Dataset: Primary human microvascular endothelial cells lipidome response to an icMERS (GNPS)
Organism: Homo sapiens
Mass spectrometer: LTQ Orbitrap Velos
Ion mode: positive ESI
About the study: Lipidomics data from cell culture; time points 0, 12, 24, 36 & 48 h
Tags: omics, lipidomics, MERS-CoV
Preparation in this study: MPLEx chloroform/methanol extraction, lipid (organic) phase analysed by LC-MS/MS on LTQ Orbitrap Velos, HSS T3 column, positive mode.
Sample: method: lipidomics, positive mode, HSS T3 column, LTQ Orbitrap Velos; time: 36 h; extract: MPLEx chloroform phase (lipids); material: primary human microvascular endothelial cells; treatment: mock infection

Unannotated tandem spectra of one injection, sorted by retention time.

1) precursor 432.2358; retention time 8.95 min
ms2 = [
    (423.732, 9),
    (415.269, 49),
    (414.278, 17),
    (397.369, 7),
    (388.198, 2),
    (387.229, 100),
    (376.221, 3),
    (372.300, 2),
    (369.359, 6),
    (267.192, 2)
]

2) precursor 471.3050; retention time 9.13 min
ms2 = [
    (454.310, 10),
    (453.344, 20),
    (441.362, 7),
    (428.357, 23),
    (427.324, 7),
    (426.368, 8),
    (425.325, 7),
    (424.334, 54),
    (411.360, 9),
    (385.254, 18),
    (371.252, 73),
    (359.232, 100),
    (331.231, 12),
    (302.250, 22),
    (277.233, 14),
    (184.174, 27),
    (123.110, 10),
    (102.118, 46)
]

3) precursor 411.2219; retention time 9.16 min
ms2 = [
    (411.222, 100),
    (393.213, 2),
    (392.209, 7),
    (374.243, 2),
    (337.150, 7),
    (336.146, 31),
    (328.149, 3),
    (327.173, 5),
    (327.143, 12),
    (326.162, 34),
    (243.089, 5)
]

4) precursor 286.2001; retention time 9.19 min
ms2 = [
    (269.214, 100),
    (268.259, 36),
    (259.236, 2),
    (258.287, 3),
    (254.293, 3),
    (251.269, 4),
    (250.238, 3),
    (244.218, 2),
    (243.158, 2),
    (241.245, 3),
    (240.161, 4),
    (230.177, 6),
    (229.174, 4),
    (228.263, 2),
    (186.201, 3),
    (165.064, 3)
]

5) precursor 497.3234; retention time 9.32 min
ms2 = [
    (488.781, 8),
    (488.166, 12),
    (480.345, 21),
    (479.377, 71),
    (467.269, 16),
    (452.273, 26),
    (451.283, 12),
    (439.346, 22),
    (437.281, 36),
    (423.341, 20),
    (410.239, 100),
    (409.194, 11),
    (395.304, 11),
    (381.322, 10),
    (365.314, 12),
    (349.323, 9),
    (307.160, 11),
    (253.228, 9)
]

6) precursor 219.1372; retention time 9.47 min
ms2 = [
    (202.144, 2),
    (201.163, 100),
    (191.230, 18),
    (177.168, 15),
    (175.208, 10),
    (173.167, 10),
    (163.154, 34),
    (161.079, 11),
    (159.208, 6),
    (149.073, 39),
    (145.107, 13),
    (137.143, 2),
    (135.175, 25),
    (121.145, 7),
    (107.105, 6),
    (95.122, 6)
]

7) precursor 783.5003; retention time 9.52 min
ms2 = [
    (783.511, 22),
    (774.842, 4),
    (766.491, 11),
    (765.482, 17),
    (753.608, 6),
    (748.527, 4),
    (738.382, 3),
    (737.534, 3),
    (725.235, 4),
    (721.504, 2),
    (427.357, 3),
    (393.193, 5),
    (392.262, 100),
    (391.462, 21),
    (390.364, 5),
    (374.207, 14),
    (308.248, 6),
    (227.175, 2)
]

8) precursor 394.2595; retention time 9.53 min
ms2 = [
    (394.259, 82),
    (376.249, 74),
    (374.242, 5),
    (310.202, 100),
    (309.199, 46),
    (308.196, 17)
]

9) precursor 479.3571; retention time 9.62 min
ms2 = [
    (447.168, 11),
    (423.132, 100),
    (392.253, 54),
    (374.242, 21),
    (369.182, 4),
    (367.264, 3),
    (367.070, 8),
    (308.196, 38),
    (273.026, 2),
    (245.093, 4),
    (193.062, 63),
    (189.030, 5),
    (179.046, 29),
    (165.067, 4),
    (163.052, 33),
    (161.036, 16)
]

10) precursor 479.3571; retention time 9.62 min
ms2 = [
    (461.330, 4),
    (447.178, 6),
    (424.170, 5),
    (423.135, 32),
    (392.297, 100),
    (367.157, 3)
]

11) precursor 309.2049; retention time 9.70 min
ms2 = [
    (309.202, 58),
    (291.231, 2),
    (277.179, 5),
    (253.143, 100),
    (225.142, 7),
    (224.139, 11),
    (221.117, 99),
    (208.116, 13),
    (207.113, 14),
    (203.106, 4),
    (197.080, 5),
    (193.122, 11),
    (179.107, 4),
    (175.111, 4),
    (165.054, 8),
    (133.101, 3),
    (121.100, 3),
    (115.039, 25)
]

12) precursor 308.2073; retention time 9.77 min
ms2 = [
    (291.170, 5),
    (290.186, 7),
    (225.122, 3),
    (224.139, 59),
    (207.112, 100),
    (102.091, 6)
]

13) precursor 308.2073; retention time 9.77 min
ms2 = [
    (291.182, 19),
    (290.205, 16),
    (253.202, 2),
    (225.075, 11),
    (224.158, 50),
    (208.149, 2),
    (207.116, 100)
]

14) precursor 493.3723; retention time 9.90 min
ms2 = [
    (102.127, 100)
]

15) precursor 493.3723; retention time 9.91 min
ms2 = [
    (484.837, 10),
    (476.420, 19),
    (475.313, 36),
    (457.236, 4),
    (448.265, 19),
    (447.394, 5),
    (435.251, 11),
    (433.324, 10),
    (415.299, 4),
    (392.829, 5),
    (392.219, 100),
    (391.302, 4),
    (381.363, 4),
    (375.189, 7),
    (325.227, 4),
    (209.149, 4),
    (135.085, 3),
    (102.119, 84)
]

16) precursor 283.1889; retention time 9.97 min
ms2 = [
    (283.188, 100),
    (265.215, 24),
    (265.178, 12),
    (251.163, 23),
    (233.153, 31),
    (227.083, 11),
    (209.153, 50),
    (205.158, 23),
    (195.137, 30),
    (195.101, 15),
    (191.143, 13),
    (165.163, 32),
    (163.148, 24),
    (153.091, 12),
    (135.080, 13),
    (123.116, 19),
    (109.101, 22),
    (95.085, 12)
]

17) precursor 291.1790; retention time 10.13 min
ms2 = [
    (273.214, 77),
    (263.330, 4),
    (249.149, 6),
    (245.267, 6),
    (235.744, 3),
    (235.079, 100),
    (233.099, 4),
    (231.187, 4),
    (221.165, 24),
    (207.179, 6),
    (203.128, 3),
    (193.186, 3),
    (191.172, 3),
    (179.036, 21),
    (169.116, 23),
    (151.065, 15),
    (149.049, 8),
    (109.085, 5)
]

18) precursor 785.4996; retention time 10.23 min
ms2 = [
    (720.441, 2),
    (625.797, 2),
    (514.804, 2),
    (456.956, 2),
    (386.048, 2),
    (227.200, 100),
    (177.112, 4),
    (155.070, 4),
    (139.072, 10),
    (133.085, 19),
    (110.961, 2),
    (102.090, 2)
]

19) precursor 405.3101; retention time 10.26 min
ms2 = [
    (388.223, 9),
    (387.265, 32),
    (369.333, 4),
    (359.289, 3),
    (358.338, 3),
    (349.162, 8),
    (348.330, 4),
    (347.278, 5),
    (345.356, 4),
    (333.280, 2),
    (331.214, 7),
    (330.367, 4),
    (304.207, 4),
    (279.119, 3),
    (247.055, 3),
    (170.149, 100),
    (169.136, 27),
    (155.135, 5)
]

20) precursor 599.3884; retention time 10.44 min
ms2 = [
    (588.211, 3),
    (582.537, 11),
    (581.407, 11),
    (570.146, 9),
    (564.496, 5),
    (554.472, 6),
    (541.484, 6),
    (539.464, 3),
    (499.406, 15),
    (487.507, 3),
    (467.437, 7),
    (460.453, 54),
    (459.475, 3),
    (385.271, 27),
    (299.264, 4),
    (298.220, 100),
    (216.067, 9),
    (184.144, 45)
]

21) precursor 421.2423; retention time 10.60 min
ms2 = [
    (376.258, 100),
    (375.251, 10),
    (291.193, 26),
    (235.118, 3)
]

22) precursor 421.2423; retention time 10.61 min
ms2 = [
    (403.302, 4),
    (376.276, 36),
    (375.273, 7),
    (337.165, 17),
    (319.148, 100)
]

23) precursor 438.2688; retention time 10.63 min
ms2 = [
    (422.256, 100),
    (421.460, 21),
    (420.718, 3),
    (394.277, 17),
    (393.165, 6),
    (383.193, 2),
    (379.343, 4)
]

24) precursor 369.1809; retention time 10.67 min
ms2 = [
    (351.235, 12),
    (327.132, 2),
    (313.145, 100),
    (247.143, 16),
    (149.102, 3)
]

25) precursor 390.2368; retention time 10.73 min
ms2 = [
    (372.228, 5),
    (362.198, 5),
    (307.129, 16),
    (306.202, 100),
    (223.085, 4)
]

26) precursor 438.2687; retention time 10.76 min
ms2 = [
    (424.171, 5),
    (393.256, 100),
    (392.252, 5),
    (375.246, 67),
    (338.231, 18),
    (337.187, 6),
    (309.199, 66),
    (308.196, 29),
    (291.193, 13),
    (287.852, 5),
    (273.330, 6),
    (199.169, 10),
    (124.011, 4)
]

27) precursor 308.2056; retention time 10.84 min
ms2 = [
    (305.294, 4),
    (290.220, 8),
    (290.193, 5),
    (224.139, 58),
    (207.112, 100),
    (202.087, 4),
    (174.040, 5),
    (132.992, 5),
    (123.117, 5),
    (111.989, 5),
    (109.102, 8),
    (107.114, 4),
    (102.090, 5),
    (92.003, 5)
]

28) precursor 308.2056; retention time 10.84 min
ms2 = [
    (291.161, 100),
    (290.210, 61),
    (280.341, 6),
    (277.284, 28),
    (276.182, 14),
    (273.315, 7),
    (272.196, 9),
    (263.269, 6),
    (253.153, 82),
    (248.117, 7),
    (238.207, 6),
    (232.273, 6),
    (225.102, 5),
    (224.121, 35),
    (221.103, 39),
    (207.179, 72),
    (194.218, 5),
    (193.224, 6)
]

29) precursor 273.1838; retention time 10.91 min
ms2 = [
    (256.243, 4),
    (255.205, 100),
    (245.217, 10),
    (231.180, 5),
    (229.196, 6),
    (217.119, 16),
    (215.208, 9),
    (203.236, 6),
    (201.190, 4),
    (199.214, 2),
    (189.189, 7),
    (175.214, 5),
    (163.143, 4),
    (151.152, 4),
    (149.071, 13),
    (135.075, 4)
]

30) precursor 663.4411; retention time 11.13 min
ms2 = [
    (663.449, 3),
    (654.939, 3),
    (646.990, 3),
    (646.351, 100),
    (607.382, 27),
    (603.379, 58),
    (551.266, 5)
]

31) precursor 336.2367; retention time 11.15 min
ms2 = [
    (319.305, 22),
    (318.251, 100),
    (308.356, 5),
    (304.260, 8),
    (300.181, 13),
    (291.223, 37),
    (281.257, 5),
    (280.300, 12),
    (278.143, 5),
    (264.227, 11),
    (262.176, 6),
    (254.259, 6),
    (248.263, 4),
    (236.290, 4),
    (196.208, 19),
    (195.073, 23),
    (133.115, 10),
    (123.147, 5)
]

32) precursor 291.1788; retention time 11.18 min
ms2 = [
    (273.191, 67),
    (263.254, 7),
    (259.264, 4),
    (249.234, 6),
    (245.202, 7),
    (235.055, 100),
    (221.171, 4),
    (207.161, 3),
    (193.145, 3),
    (179.030, 25),
    (169.132, 21),
    (165.092, 3),
    (151.100, 27),
    (149.171, 6),
    (133.104, 5),
    (117.029, 2),
    (109.142, 4),
    (89.031, 3)
]

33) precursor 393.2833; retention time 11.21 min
ms2 = [
    (375.246, 49),
    (337.023, 20),
    (333.240, 5),
    (309.200, 100),
    (308.196, 32),
    (307.182, 5),
    (291.190, 3),
    (281.211, 3),
    (261.145, 3),
    (233.149, 3),
    (225.143, 6),
    (224.140, 6),
    (208.116, 12),
    (207.112, 12),
    (149.059, 12),
    (140.143, 2),
    (123.080, 2),
    (119.085, 2)
]

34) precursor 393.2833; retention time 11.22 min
ms2 = [
    (376.265, 100),
    (375.301, 92),
    (374.361, 3),
    (337.126, 3),
    (333.227, 3),
    (309.228, 11),
    (308.220, 5)
]

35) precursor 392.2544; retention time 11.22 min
ms2 = [
    (374.242, 49),
    (364.248, 3),
    (309.172, 2),
    (308.192, 100),
    (307.183, 55),
    (306.180, 19),
    (290.185, 2)
]

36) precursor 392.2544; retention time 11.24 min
ms2 = [
    (374.882, 4),
    (374.242, 100),
    (308.186, 25),
    (307.223, 18),
    (306.272, 6),
    (290.215, 3)
]

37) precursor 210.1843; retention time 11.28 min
ms2 = [
    (210.185, 100),
    (128.107, 16)
]

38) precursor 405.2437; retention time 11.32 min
ms2 = [
    (387.323, 7),
    (375.282, 83),
    (331.255, 2),
    (303.231, 100),
    (170.180, 16),
    (169.164, 5)
]

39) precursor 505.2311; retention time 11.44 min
ms2 = [
    (505.224, 4),
    (393.280, 28),
    (376.264, 3),
    (344.057, 3),
    (288.056, 3),
    (246.827, 3),
    (239.161, 8),
    (227.200, 19),
    (217.099, 3),
    (185.165, 3),
    (171.045, 3),
    (140.143, 4),
    (138.127, 3),
    (138.048, 5),
    (123.117, 3),
    (119.049, 10),
    (105.069, 100),
    (102.921, 2)
]

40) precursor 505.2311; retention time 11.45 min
ms2 = [
    (496.702, 25),
    (488.333, 28),
    (487.340, 100),
    (469.508, 18),
    (467.474, 12),
    (459.364, 18),
    (449.229, 18),
    (447.302, 32),
    (445.398, 10),
    (418.394, 9),
    (407.299, 8),
    (399.259, 18),
    (393.263, 80),
    (383.162, 13),
    (369.153, 12),
    (364.356, 9),
    (245.153, 9),
    (227.215, 34)
]

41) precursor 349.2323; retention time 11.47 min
ms2 = [
    (332.244, 5),
    (331.293, 100),
    (321.217, 9),
    (317.316, 5),
    (307.289, 5),
    (305.204, 5),
    (303.304, 14),
    (293.141, 9),
    (291.228, 8),
    (289.261, 6),
    (279.174, 40),
    (249.178, 31),
    (247.201, 5),
    (243.286, 5),
    (195.198, 8),
    (191.227, 6),
    (151.173, 5),
    (123.152, 9)
]

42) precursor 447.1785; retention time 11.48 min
ms2 = [
    (438.454, 40),
    (430.308, 36),
    (429.315, 37),
    (355.105, 21),
    (341.120, 100),
    (339.128, 10),
    (307.277, 8),
    (289.139, 17),
    (279.101, 11),
    (251.083, 20),
    (249.046, 11),
    (233.071, 23),
    (219.079, 20),
    (217.081, 8),
    (215.057, 8),
    (179.049, 12),
    (111.020, 8),
    (105.058, 8)
]

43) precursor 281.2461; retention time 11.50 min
ms2 = [
    (264.226, 4),
    (263.227, 100),
    (245.238, 30),
    (235.220, 7),
    (225.198, 8),
    (223.267, 17),
    (221.199, 6),
    (207.115, 18),
    (206.184, 7),
    (205.226, 7),
    (197.160, 5),
    (179.174, 5),
    (169.169, 4),
    (165.198, 3),
    (151.140, 6),
    (149.197, 5),
    (145.126, 17),
    (137.116, 5)
]

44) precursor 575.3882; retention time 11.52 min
ms2 = [
    (559.432, 18),
    (558.380, 100),
    (515.398, 23)
]

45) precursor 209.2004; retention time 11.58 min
ms2 = [
    (191.184, 100),
    (173.220, 3),
    (167.021, 27),
    (163.177, 7),
    (153.153, 8),
    (151.112, 8),
    (149.069, 52),
    (139.077, 14),
    (137.133, 3),
    (125.109, 16),
    (121.096, 32),
    (109.110, 4),
    (71.042, 2)
]

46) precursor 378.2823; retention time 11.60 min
ms2 = [
    (361.292, 56),
    (360.283, 100),
    (346.281, 13),
    (342.342, 20),
    (333.237, 17),
    (322.305, 11),
    (321.273, 7),
    (318.286, 10),
    (308.216, 8),
    (304.245, 17),
    (276.173, 9),
    (266.180, 12),
    (248.134, 8),
    (235.260, 7),
    (193.168, 7),
    (115.121, 9),
    (113.110, 7),
    (111.149, 9)
]

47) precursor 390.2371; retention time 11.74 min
ms2 = [
    (362.261, 6),
    (307.132, 18),
    (306.189, 100),
    (223.102, 4)
]

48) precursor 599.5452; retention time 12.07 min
ms2 = [
    (599.554, 100),
    (581.496, 8),
    (487.432, 92),
    (486.489, 10),
    (460.427, 54),
    (348.371, 5),
    (140.130, 5)
]

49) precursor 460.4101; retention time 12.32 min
ms2 = [
    (443.326, 3),
    (442.305, 2),
    (349.212, 8),
    (348.255, 100),
    (347.306, 6),
    (321.271, 31),
    (140.094, 12)
]

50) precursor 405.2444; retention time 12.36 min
ms2 = [
    (387.272, 5),
    (375.263, 84),
    (303.192, 100),
    (170.144, 19),
    (169.160, 5)
]

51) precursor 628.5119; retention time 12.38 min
ms2 = [
    (611.461, 4),
    (610.620, 3),
    (517.411, 13),
    (516.443, 100),
    (490.387, 3),
    (489.393, 21),
    (474.407, 5),
    (140.103, 6)
]

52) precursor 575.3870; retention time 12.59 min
ms2 = [
    (566.952, 2),
    (559.382, 13),
    (558.411, 100),
    (557.793, 9),
    (515.353, 25)
]

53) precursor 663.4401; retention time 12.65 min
ms2 = [
    (654.871, 3),
    (646.425, 100),
    (607.431, 15),
    (603.413, 59),
    (551.398, 3)
]

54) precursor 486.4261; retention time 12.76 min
ms2 = [
    (477.537, 4),
    (470.164, 3),
    (469.252, 100),
    (468.488, 11),
    (450.971, 3),
    (441.342, 17),
    (423.355, 5),
    (399.340, 4),
    (374.424, 26),
    (373.332, 2),
    (360.267, 10),
    (359.235, 5),
    (351.389, 2),
    (347.277, 6),
    (315.240, 3),
    (292.311, 2)
]

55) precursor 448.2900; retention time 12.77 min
ms2 = [
    (440.314, 4),
    (439.677, 16),
    (431.243, 11),
    (430.269, 10),
    (403.206, 3),
    (393.178, 4),
    (390.220, 100),
    (389.342, 2),
    (385.312, 3),
    (342.174, 3),
    (336.250, 3),
    (300.343, 4),
    (290.153, 4),
    (141.149, 3)
]

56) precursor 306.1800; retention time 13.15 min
ms2 = [
    (306.180, 100),
    (223.107, 6),
    (222.123, 10),
    (214.244, 1),
    (213.240, 13),
    (212.237, 6),
    (92.057, 4),
    (91.054, 7)
]

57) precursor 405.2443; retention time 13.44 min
ms2 = [
    (375.250, 63),
    (321.191, 12),
    (303.181, 100),
    (291.193, 30),
    (220.108, 3),
    (219.123, 4),
    (170.141, 81),
    (169.133, 22),
    (155.117, 4),
    (151.122, 3),
    (135.066, 4)
]

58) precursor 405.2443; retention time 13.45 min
ms2 = [
    (405.246, 23),
    (387.304, 6),
    (375.251, 83),
    (331.286, 2),
    (303.171, 100),
    (170.126, 24),
    (169.121, 7)
]

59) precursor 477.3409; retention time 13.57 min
ms2 = [
    (460.235, 4),
    (459.309, 16),
    (432.287, 3),
    (419.308, 5),
    (417.283, 2),
    (390.837, 4),
    (390.201, 100),
    (389.321, 2),
    (378.324, 2),
    (365.317, 2),
    (364.259, 2),
    (300.324, 2),
    (102.123, 2)
]

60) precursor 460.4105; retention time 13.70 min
ms2 = [
    (451.962, 5),
    (451.267, 4),
    (443.329, 94),
    (442.391, 33),
    (425.386, 8),
    (415.281, 12),
    (407.302, 13),
    (405.309, 6),
    (404.226, 54),
    (403.287, 10),
    (397.325, 13),
    (349.327, 13),
    (348.297, 100),
    (347.377, 5),
    (339.211, 4),
    (322.319, 4),
    (321.301, 31),
    (227.241, 3)
]

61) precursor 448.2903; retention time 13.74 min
ms2 = [
    (439.871, 32),
    (431.336, 5),
    (430.397, 6),
    (403.304, 3),
    (390.258, 100),
    (342.262, 4),
    (290.155, 2),
    (227.219, 2)
]

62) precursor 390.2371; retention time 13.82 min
ms2 = [
    (362.249, 5),
    (307.188, 18),
    (306.227, 100),
    (223.153, 4)
]

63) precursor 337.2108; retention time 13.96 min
ms2 = [
    (320.300, 5),
    (319.285, 100),
    (301.306, 21),
    (283.304, 5),
    (281.186, 13),
    (279.234, 4),
    (277.347, 5),
    (263.206, 6),
    (251.288, 6),
    (249.254, 4),
    (235.227, 4),
    (209.158, 8),
    (195.137, 4),
    (191.238, 10),
    (177.174, 11),
    (151.151, 6),
    (125.116, 4),
    (123.122, 4)
]

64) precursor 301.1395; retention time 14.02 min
ms2 = [
    (301.140, 100),
    (292.264, 1),
    (291.763, 1),
    (283.205, 1),
    (264.734, 1),
    (264.234, 6),
    (263.732, 8),
    (244.215, 1),
    (238.275, 1),
    (217.123, 1),
    (202.013, 1),
    (201.126, 1),
    (149.059, 2),
    (141.146, 4),
    (140.143, 29),
    (135.081, 1),
    (123.116, 1)
]

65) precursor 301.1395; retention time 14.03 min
ms2 = [
    (292.243, 20),
    (283.288, 42),
    (264.069, 68),
    (259.232, 8),
    (257.178, 8),
    (255.288, 11),
    (245.221, 15),
    (243.129, 7),
    (231.151, 7),
    (227.259, 9),
    (217.181, 14),
    (201.227, 17),
    (179.216, 4),
    (175.090, 4),
    (173.216, 5),
    (149.141, 21),
    (140.112, 100),
    (137.138, 5)
]

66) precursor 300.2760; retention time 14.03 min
ms2 = [
    (300.277, 100),
    (291.764, 2),
    (264.234, 4),
    (263.732, 16),
    (141.146, 2),
    (140.143, 39)
]

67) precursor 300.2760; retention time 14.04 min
ms2 = [
    (291.960, 22),
    (283.277, 9),
    (282.281, 19),
    (265.204, 3),
    (263.871, 59),
    (244.115, 4),
    (239.294, 2),
    (141.127, 5),
    (140.096, 100)
]

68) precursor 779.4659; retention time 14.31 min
ms2 = [
    (770.663, 70),
    (763.442, 19),
    (762.434, 95),
    (761.514, 84),
    (749.623, 16),
    (747.473, 14),
    (744.632, 20),
    (743.665, 18),
    (733.540, 12),
    (719.655, 28),
    (716.428, 29),
    (703.628, 18),
    (680.300, 27),
    (679.647, 100),
    (678.925, 38),
    (661.549, 16),
    (657.768, 12),
    (604.982, 15)
]

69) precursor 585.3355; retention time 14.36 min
ms2 = [
    (568.497, 2),
    (538.343, 9),
    (453.303, 5),
    (416.361, 3),
    (397.236, 3),
    (371.231, 100),
    (331.202, 4),
    (324.236, 3),
    (298.192, 8),
    (216.091, 53),
    (159.050, 3)
]

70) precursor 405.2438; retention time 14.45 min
ms2 = [
    (375.250, 64),
    (321.191, 11),
    (303.180, 100),
    (291.193, 28),
    (251.197, 2),
    (219.123, 3),
    (170.141, 52),
    (169.133, 15),
    (155.117, 2),
    (135.066, 3)
]

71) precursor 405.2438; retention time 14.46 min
ms2 = [
    (387.337, 5),
    (375.290, 80),
    (331.276, 2),
    (303.219, 100),
    (170.178, 17),
    (169.188, 5)
]

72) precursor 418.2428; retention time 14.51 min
ms2 = [
    (401.295, 78),
    (400.408, 100),
    (383.287, 16),
    (382.330, 30),
    (373.257, 48),
    (372.218, 93),
    (362.077, 21),
    (355.252, 27),
    (335.211, 8),
    (334.151, 20),
    (317.168, 35),
    (316.246, 55),
    (292.068, 17),
    (288.207, 8),
    (195.244, 12),
    (122.984, 9),
    (113.107, 10),
    (97.125, 8)
]

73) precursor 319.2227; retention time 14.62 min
ms2 = [
    (301.227, 100),
    (283.282, 4),
    (273.239, 9),
    (263.145, 78),
    (261.272, 8),
    (235.171, 5),
    (217.151, 10),
    (207.102, 17),
    (197.184, 81),
    (193.163, 5),
    (191.229, 5),
    (179.126, 15),
    (165.113, 7),
    (151.130, 5),
    (149.080, 20),
    (137.115, 28),
    (135.170, 7),
    (123.149, 5)
]

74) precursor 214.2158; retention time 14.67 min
ms2 = [
    (199.204, 3),
    (198.168, 3),
    (197.170, 100),
    (196.220, 29),
    (187.173, 9),
    (186.216, 7),
    (179.203, 39),
    (173.163, 6),
    (169.176, 2),
    (158.134, 9),
    (151.187, 2),
    (128.001, 4),
    (119.160, 4),
    (71.069, 9),
    (58.001, 2),
    (56.924, 5)
]
